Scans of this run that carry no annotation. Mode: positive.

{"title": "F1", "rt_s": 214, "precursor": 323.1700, "x": [164.075, 136.080, 124.080, 182.085, 165.078, 96.087, 137.083], "I": [100, 37, 27, 17, 8, 4, 3]}

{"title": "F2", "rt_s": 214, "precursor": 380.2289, "x": [187.148, 142.127, 86.102, 188.151, 101.076, 120.085, 143.123, 74.066], "I": [100, 17, 17, 9, 9, 8, 6, 4]}

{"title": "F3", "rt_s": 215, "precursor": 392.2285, "x": [236.999, 199.148, 319.176, 98.102, 235.003, 390.008, 171.153, 236.007, 86.102, 120.086, 155.122, 238.005, 200.153, 126.027, 320.181, 166.088, 123.123, 88.080, 147.119, 178.092, 86.066, 177.016], "I": [100, 90, 73, 72, 59, 37, 31, 24, 23, 22, 21, 19, 14, 13, 13, 9, 7, 6, 6, 6, 6, 6]}

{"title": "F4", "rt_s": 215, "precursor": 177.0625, "x": [89.044, 117.038, 134.041, 145.033, 149.064, 78.052, 106.046, 177.059, 105.039, 91.060, 146.035, 63.030, 135.047, 118.043, 90.048, 104.054, 97.997, 162.033], "I": [100, 81, 43, 42, 37, 20, 18, 14, 13, 10, 6, 6, 6, 5, 5, 4, 3, 3]}

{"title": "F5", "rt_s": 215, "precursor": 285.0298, "x": [152.021, 108.049, 156.016, 92.055, 132.016, 153.024, 86.011, 154.017, 110.064], "I": [100, 38, 30, 25, 15, 8, 6, 5, 3]}

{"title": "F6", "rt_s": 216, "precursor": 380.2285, "x": [187.148, 86.102, 142.127, 120.086, 166.091, 101.076, 143.122, 74.066, 215.144, 188.149, 110.076, 169.138, 279.176], "I": [100, 23, 23, 14, 11, 10, 9, 7, 6, 6, 4, 4, 4]}

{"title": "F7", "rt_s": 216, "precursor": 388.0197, "x": [235.003, 236.007, 126.027, 237.000, 177.015, 177.058, 319.174, 212.008], "I": [100, 21, 8, 7, 7, 5, 4, 4]}

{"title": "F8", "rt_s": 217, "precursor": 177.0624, "x": [89.044, 117.038, 134.041, 149.064, 145.033, 106.046, 105.039, 91.060, 78.053, 63.029, 118.043, 77.044, 90.047, 135.047, 97.996, 150.072], "I": [100, 67, 51, 38, 29, 16, 14, 11, 11, 8, 6, 5, 5, 5, 3, 3]}

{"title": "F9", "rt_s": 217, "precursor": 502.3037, "x": [236.131, 307.206, 137.064, 235.148, 237.135, 306.221, 324.230, 485.267, 250.147, 253.158, 308.208, 245.153, 72.087, 423.325, 325.233, 486.269], "I": [100, 20, 17, 17, 16, 15, 13, 9, 7, 7, 5, 5, 4, 4, 4, 3]}

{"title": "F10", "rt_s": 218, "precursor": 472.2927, "x": [206.121, 455.256, 236.132, 250.147, 456.261, 137.065, 207.124, 277.196, 107.054, 469.160, 307.205, 294.221, 324.231, 177.058, 470.161, 72.087, 179.075, 149.065, 279.175, 237.135, 235.148, 251.150], "I": [100, 44, 37, 21, 17, 17, 16, 9, 9, 8, 7, 7, 7, 6, 6, 6, 5, 5, 4, 4, 4, 4]}

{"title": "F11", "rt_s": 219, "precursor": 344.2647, "x": [86.102, 185.168, 72.087, 239.132, 85.034, 137.100, 95.089, 165.095, 245.191, 119.090, 255.069, 147.084, 109.105, 211.079, 120.087, 144.105, 136.082, 285.130, 132.108, 147.119, 149.064, 84.087], "I": [100, 52, 41, 41, 37, 29, 29, 27, 20, 20, 19, 15, 14, 12, 11, 10, 10, 9, 9, 9, 8, 8]}

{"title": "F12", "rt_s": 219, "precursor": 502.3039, "x": [236.131, 137.064, 237.135, 307.204, 485.267, 324.231, 235.146, 306.222, 206.120, 245.152, 253.158, 500.291, 423.322, 116.076, 132.071, 347.128, 499.283, 130.091, 250.150, 148.008, 290.189, 179.075], "I": [100, 24, 21, 17, 16, 15, 14, 13, 10, 9, 9, 9, 8, 8, 7, 7, 6, 6, 6, 6, 6, 6]}

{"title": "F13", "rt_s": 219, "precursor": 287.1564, "x": [215.129, 108.049, 156.016, 92.053, 158.065, 216.133, 135.085, 285.160, 157.102, 143.090, 120.088, 152.020, 93.075, 121.106, 146.065], "I": [100, 28, 20, 9, 7, 5, 4, 4, 4, 4, 4, 3, 3, 3, 3]}

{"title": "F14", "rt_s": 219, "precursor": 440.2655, "x": [147.049, 323.094, 206.121, 204.106, 201.059, 292.205, 291.068, 275.179, 422.162, 294.219, 256.064, 277.195, 324.097, 265.088, 440.259, 148.052, 119.054, 296.107, 202.064, 72.087, 220.135, 120.086], "I": [100, 73, 62, 60, 51, 38, 20, 20, 20, 20, 18, 17, 16, 12, 11, 11, 10, 10, 9, 9, 9, 8]}

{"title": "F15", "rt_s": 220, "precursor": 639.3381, "x": [263.142, 295.168, 313.179, 331.189, 323.163, 341.173, 116.075, 265.157, 293.153, 279.137, 218.106, 470.231, 120.085, 236.117, 440.220, 359.184, 251.143, 264.145, 585.294, 297.148, 269.153, 555.283], "I": [100, 67, 63, 49, 48, 36, 35, 35, 34, 32, 26, 26, 24, 24, 22, 21, 20, 20, 18, 17, 16, 15]}

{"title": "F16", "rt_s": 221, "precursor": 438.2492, "x": [147.048, 204.106, 292.205, 275.179, 323.093, 293.209, 148.052, 201.059, 205.109, 119.054, 221.133, 363.201, 203.121, 256.064, 422.160, 218.121, 274.194, 291.067, 276.182, 206.121, 435.221, 72.087], "I": [100, 66, 48, 22, 17, 10, 9, 9, 9, 8, 8, 7, 6, 5, 5, 5, 5, 4, 4, 4, 3, 3]}

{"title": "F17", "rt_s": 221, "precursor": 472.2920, "x": [229.159, 214.158, 197.133, 206.121, 177.059, 236.132, 196.149, 242.153, 86.102, 455.255, 243.139, 324.232, 147.048, 224.145, 129.070, 183.116, 355.236, 157.112, 255.105, 230.161, 120.085, 204.106], "I": [100, 82, 51, 41, 30, 30, 27, 25, 22, 21, 20, 19, 18, 16, 15, 14, 14, 13, 13, 13, 12, 12]}

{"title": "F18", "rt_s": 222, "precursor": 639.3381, "x": [263.142, 295.169, 313.179, 323.164, 331.189, 265.158, 341.174, 293.153, 116.075, 279.137, 236.116, 218.106, 120.086, 470.231, 440.220, 359.184, 251.143, 264.146, 585.294, 269.153, 297.148, 349.201], "I": [100, 66, 63, 50, 48, 41, 38, 35, 35, 34, 29, 28, 27, 24, 23, 22, 20, 19, 17, 17, 16, 15]}

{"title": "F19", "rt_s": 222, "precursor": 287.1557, "x": [215.129, 216.133, 108.049], "I": [100, 9, 3]}

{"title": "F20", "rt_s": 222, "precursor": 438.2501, "x": [147.049, 204.106, 292.205, 348.127, 275.179, 436.224, 291.068, 148.052, 363.201, 419.198, 323.096, 119.054, 205.109, 265.089, 203.125, 435.224, 120.086, 221.133, 253.088, 293.207, 349.131, 206.123], "I": [100, 62, 39, 23, 18, 18, 15, 12, 11, 10, 9, 8, 8, 8, 7, 7, 7, 7, 6, 6, 6, 5]}

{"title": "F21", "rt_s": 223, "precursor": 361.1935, "x": [289.166, 290.169, 137.063, 120.085, 303.183, 157.107], "I": [100, 10, 5, 5, 4, 3]}

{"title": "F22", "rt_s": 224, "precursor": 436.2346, "x": [348.126, 291.069, 419.200, 147.049, 349.130, 204.106, 265.087, 363.200, 290.082, 292.206, 146.039, 263.073, 320.133, 145.034, 323.095, 420.204, 347.140, 201.060, 130.091, 253.089, 292.073, 166.092], "I": [100, 62, 54, 54, 29, 25, 22, 20, 19, 17, 16, 16, 15, 15, 15, 13, 12, 12, 11, 11, 10, 10]}

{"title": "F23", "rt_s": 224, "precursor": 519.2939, "x": [211.148, 116.075, 263.142, 120.085, 239.142, 229.159, 257.152, 86.101, 183.153, 264.146, 118.093, 212.151, 231.173, 206.119, 240.147, 230.162, 386.208, 159.096, 98.064, 70.071, 327.126, 130.094], "I": [100, 70, 69, 55, 53, 41, 17, 14, 14, 12, 11, 11, 9, 9, 8, 8, 7, 7, 7, 7, 6, 6]}

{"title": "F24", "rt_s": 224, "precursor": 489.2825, "x": [199.148, 145.065, 120.085, 116.075, 227.143, 171.153, 263.143, 200.153, 98.102, 229.155, 363.157, 86.103, 381.099, 228.145, 264.145, 338.086, 181.137, 84.086, 159.096, 175.042, 180.106, 487.225], "I": [100, 40, 40, 34, 31, 23, 19, 16, 15, 7, 7, 7, 6, 5, 5, 5, 5, 4, 4, 4, 4, 4]}

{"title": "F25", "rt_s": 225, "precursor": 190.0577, "x": [144.049, 162.059, 116.054, 163.062, 145.051, 89.044, 117.058, 172.043], "I": [100, 96, 77, 7, 7, 6, 6, 4]}

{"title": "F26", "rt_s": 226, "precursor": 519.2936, "x": [211.148, 263.142, 116.075, 120.086, 118.091, 231.174, 239.143, 229.159, 259.170, 257.154, 264.145, 100.081, 212.149, 86.102, 183.155, 206.121, 110.077, 128.075, 240.144, 258.156, 406.233, 517.257], "I": [100, 75, 70, 66, 58, 51, 45, 41, 22, 20, 15, 14, 14, 14, 8, 7, 7, 7, 7, 6, 6, 6]}

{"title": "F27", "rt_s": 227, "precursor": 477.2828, "x": [187.148, 120.085, 116.075, 263.142, 215.143, 188.151, 264.145, 142.127, 86.102, 101.076, 121.089, 354.230, 216.146], "I": [100, 38, 30, 28, 27, 13, 6, 5, 5, 4, 4, 3, 3]}

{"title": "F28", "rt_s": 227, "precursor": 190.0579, "x": [144.049, 162.059, 116.054, 163.063, 89.044, 145.051, 117.058], "I": [100, 95, 69, 7, 6, 5, 4]}

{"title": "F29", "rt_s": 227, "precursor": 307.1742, "x": [164.075, 136.080, 138.095, 228.050, 124.081, 126.095, 229.058, 166.091, 152.074, 241.196, 162.058, 145.105, 137.084, 122.065, 165.078, 213.119, 182.066, 269.194, 143.088, 131.090, 173.137, 107.091], "I": [100, 77, 58, 23, 18, 14, 14, 12, 11, 9, 8, 8, 6, 6, 6, 6, 6, 6, 6, 6, 5, 5]}

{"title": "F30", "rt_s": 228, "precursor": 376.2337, "x": [263.143, 70.071, 264.145, 303.144, 86.102, 120.085, 149.064, 183.153, 188.074, 217.137, 166.092, 137.063, 211.146, 229.160, 147.123, 126.024, 173.136, 107.091], "I": [100, 16, 15, 14, 13, 12, 8, 7, 6, 5, 4, 4, 4, 4, 3, 3, 3, 3]}

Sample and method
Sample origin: Mus musculus
Acquired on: impact
Extract: 50% methanol
Time: day 14 post-infection
Material: feces
Health: Chagas disease (infected)
Latitude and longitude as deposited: 32.84 N, 117.26 W
Method: LC-MS C18 positive ESI, maXis Impact
Infection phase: post
Treatment: Trypanosoma cruzi infection (CL+Luc)
